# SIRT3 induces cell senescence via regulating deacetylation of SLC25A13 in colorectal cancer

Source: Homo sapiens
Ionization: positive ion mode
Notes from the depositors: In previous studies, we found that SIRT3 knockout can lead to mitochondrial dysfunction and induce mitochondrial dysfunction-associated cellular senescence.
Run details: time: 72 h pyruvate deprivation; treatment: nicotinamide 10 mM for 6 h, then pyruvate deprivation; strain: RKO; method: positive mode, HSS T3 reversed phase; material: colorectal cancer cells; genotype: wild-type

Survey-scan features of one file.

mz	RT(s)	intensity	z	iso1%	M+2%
182.984	322	5.1e6	-	-	-
192.979	322	8.6e5	-	-	-
139.963	322	5.7e5	-	-	-
149.940	322	5.4e5	-	-	-
157.973	322	4.8e5	-	-	-
166.049	323	3.2e5	-	-	-
145.006	325	4.5e5	-	-	-
238.092	326	5.0e5	-	-	-
190.107	326	3.3e5	-	-	-
218.138	327	3.2e6	1	12	-
220.081	327	8.7e5	-	-	-
98.097	330	1.2e6	-	-	-
115.075	330	6.1e5	-	-	-
294.153	330	5.3e5	-	-	-
131.974	332	3.1e6	-	-	-
108.958	332	2.2e6	-	-	-
334.041	332	1.9e6	2	25	-
192.979	332	1.9e6	-	-	-
139.963	332	1.2e6	-	-	-
149.940	332	1.0e6	-	-	-
157.973	332	9.4e5	-	-	-
164.947	332	9.2e5	-	-	-
104.107	332	9.1e5	-	-	-
111.968	332	7.8e5	-	-	-
115.036	332	7.7e5	-	-	-
180.989	332	6.4e5	-	-	-
97.969	332	5.6e5	-	-	-
140.961	332	4.2e5	-	-	-
308.898	332	3.9e5	-	-	-
155.974	332	3.6e5	-	-	-
117.946	332	3.3e5	-	-	-
196.002	335	4.5e5	-	-	-
664.113	336	5.9e5	1	31	-
332.560	337	3.5e6	2	23	-
88.023	337	3.7e5	-	-	-
181.950	338	6.3e5	-	-	-
123.080	338	3.3e5	-	-	-
140.070	339	6.8e5	-	-	-
115.075	345	6.2e5	-	-	-
171.101	346	3.6e5	-	-	-
162.058	346	3.2e5	-	-	-
101.060	347	1.7e6	-	-	-
132.101	349	2.1e6	-	-	-
204.122	352	1.2e6	1	11	-
152.056	353	4.5e6	-	-	-
87.081	355	2.8e6	-	-	-
85.065	356	1.6e6	-	-	-
115.075	356	6.0e5	-	-	-
203.138	356	5.1e5	-	-	-
307.100	356	1.2e6	2	40	-
307.565	356	3.4e5	-	-	-
118.068	356	3.2e5	-	-	-
275.566	357	1.2e6	2	29	-
307.067	358	1.7e6	-	-	-
298.569	358	9.7e5	-	-	-
307.058	358	8.3e5	1	20	-
666.067	358	6.9e5	-	-	-
96.841	358	6.8e5	-	-	-
339.055	358	5.7e5	-	-	-
307.111	358	3.9e5	-	-	-
613.177	358	3.8e5	-	-	-
315.079	358	3.7e5	-	-	-
355.072	358	3.7e5	-	-	-
613.207	358	3.3e5	-	-	-
639.612	359	7.3e5	2	64	-
667.074	359	5.4e5	-	-	-
334.041	360	1.5e6	2	22	-
311.543	360	9.3e5	2	29	-
326.055	360	7.1e5	-	-	-
269.566	360	6.2e5	-	-	-
76.770	360	5.6e5	-	-	-
538.125	360	3.1e5	-	-	-
264.143	361	2.8e6	-	-	-
484.115	361	2.0e6	1	19	9
333.537	361	1.7e6	1	19	-
246.132	361	8.2e5	-	-	-
101.035	361	4.4e5	-	-	-
84.043	361	3.7e5	-	-	-
102.055	362	3.5e6	-	-	-
261.143	362	3.8e5	-	-	-
113.034	363	5.0e6	-	-	-
76.040	363	8.0e5	-	-	-
115.075	363	5.9e5	-	-	-
311.122	363	4.3e5	-	-	-
154.049	363	4.0e5	-	-	-
188.127	363	3.3e5	-	-	-
335.041	364	5.9e5	-	-	-
140.070	364	5.8e5	-	-	-
351.526	364	5.1e5	2	40	-
364.063	364	4.8e5	-	-	-
635.138	364	3.5e5	-	-	-
265.146	364	3.4e5	-	-	-
113.964	365	3.1e6	-	-	-
193.108	366	6.1e5	-	-	-
298.113	366	5.1e5	-	-	-
88.023	369	3.4e5	-	-	-
100.112	370	4.2e5	-	-	-
202.070	370	3.5e5	-	-	-
172.096	378	6.1e5	-	-	-
84.960	379	7.6e5	-	-	-
116.107	379	7.5e5	-	-	-
118.942	380	3.6e6	-	-	-
136.953	380	2.9e6	-	-	-
131.974	380	2.6e6	-	-	-
108.958	380	1.7e6	-	-	-
192.979	380	1.1e6	-	-	-
334.041	380	1.0e6	-	-	-
139.963	380	1.0e6	-	-	-
157.973	380	9.0e5	-	-	-
149.940	380	8.0e5	-	-	-
142.961	380	7.1e5	-	-	-
88.953	380	6.4e5	-	-	-
97.969	380	6.0e5	-	-	-
111.968	380	5.8e5	-	-	-
131.929	380	5.7e5	-	-	-
202.015	380	5.2e5	-	-	-
142.959	380	4.7e5	-	-	-
100.932	380	3.1e5	-	-	-
115.075	383	5.7e5	-	-	-
155.070	384	3.8e5	-	-	-
115.039	392	3.2e6	-	-	-
83.086	394	9.3e5	-	-	-
139.963	395	8.4e5	-	-	-
111.968	395	5.6e5	-	-	-
157.973	395	5.1e5	-	-	-
79.018	400	4.6e5	-	-	-
113.060	401	7.0e5	-	-	-
140.070	401	6.1e5	-	-	-
115.039	403	4.5e6	-	-	-
378.079	403	3.7e5	-	-	-
131.974	407	4.9e6	-	-	-
108.958	407	3.0e6	-	-	-
139.963	407	2.3e6	-	-	-
107.950	407	2.0e6	-	-	-
192.979	407	2.0e6	-	-	-
116.972	407	1.8e6	-	-	-
125.961	407	1.6e6	-	-	-
157.973	407	1.5e6	-	-	-
200.971	407	1.5e6	-	-	-
149.940	407	1.4e6	-	-	-
186.980	407	1.4e6	-	-	-
130.966	407	1.4e6	-	-	-
111.968	407	1.4e6	-	-	-
164.947	407	1.3e6	-	-	-
223.987	407	1.2e6	-	-	-
202.015	407	1.2e6	-	-	-
180.989	407	1.2e6	-	-	-
97.969	407	1.0e6	-	-	-
131.929	407	1.0e6	-	-	-
88.953	407	9.8e5	-	-	-
104.107	407	9.8e5	-	-	-
115.036	407	9.1e5	-	-	-
142.958	407	8.9e5	-	-	-
140.961	407	8.1e5	-	-	-
89.940	407	7.4e5	-	-	-
172.956	407	7.3e5	-	-	-
100.932	407	6.8e5	-	-	-
114.956	407	5.3e5	-	-	-
117.946	407	4.7e5	-	-	-
155.974	407	4.6e5	-	-	-
139.987	407	4.5e5	-	-	-
176.984	407	4.5e5	-	-	-
334.041	407	4.5e5	-	-	-
259.893	407	4.1e5	-	-	-
308.898	407	4.0e5	-	-	-
105.935	407	3.9e5	-	-	-
282.909	407	3.4e5	-	-	-
172.977	407	3.2e5	-	-	-
140.995	407	3.2e5	-	-	-
113.096	408	4.0e5	-	-	-
112.050	409	3.3e6	1	5	-
258.107	409	2.5e6	-	-	-
220.063	409	5.6e5	-	-	-
113.060	410	7.7e5	-	-	-
162.075	411	4.7e5	-	-	-
97.008	413	3.1e5	-	-	-
119.085	414	7.0e5	-	-	-
115.075	415	5.5e5	-	-	-
170.065	417	2.4e6	-	-	-
140.070	417	5.9e5	-	-	-
170.092	417	4.4e5	-	-	-
385.127	418	2.5e6	1	21	-
249.053	418	4.8e5	-	-	-
194.065	418	3.1e5	-	-	-
170.566	420	4.0e5	-	-	-
201.065	421	9.2e5	2	20	-
203.138	421	4.1e5	-	-	-
323.062	422	5.6e5	-	-	-
261.143	423	5.4e5	-	-	-
189.123	425	4.1e5	-	-	-
176.984	427	3.2e5	-	-	-
136.953	427	4.7e6	-	-	-
118.942	427	4.6e6	-	-	-
131.974	427	2.7e6	-	-	-
108.958	427	1.7e6	-	-	-
148.976	427	1.7e6	-	-	-
139.963	427	1.3e6	-	-	-
192.979	427	1.1e6	-	-	-
157.973	427	9.2e5	-	-	-
149.940	427	8.9e5	-	-	-
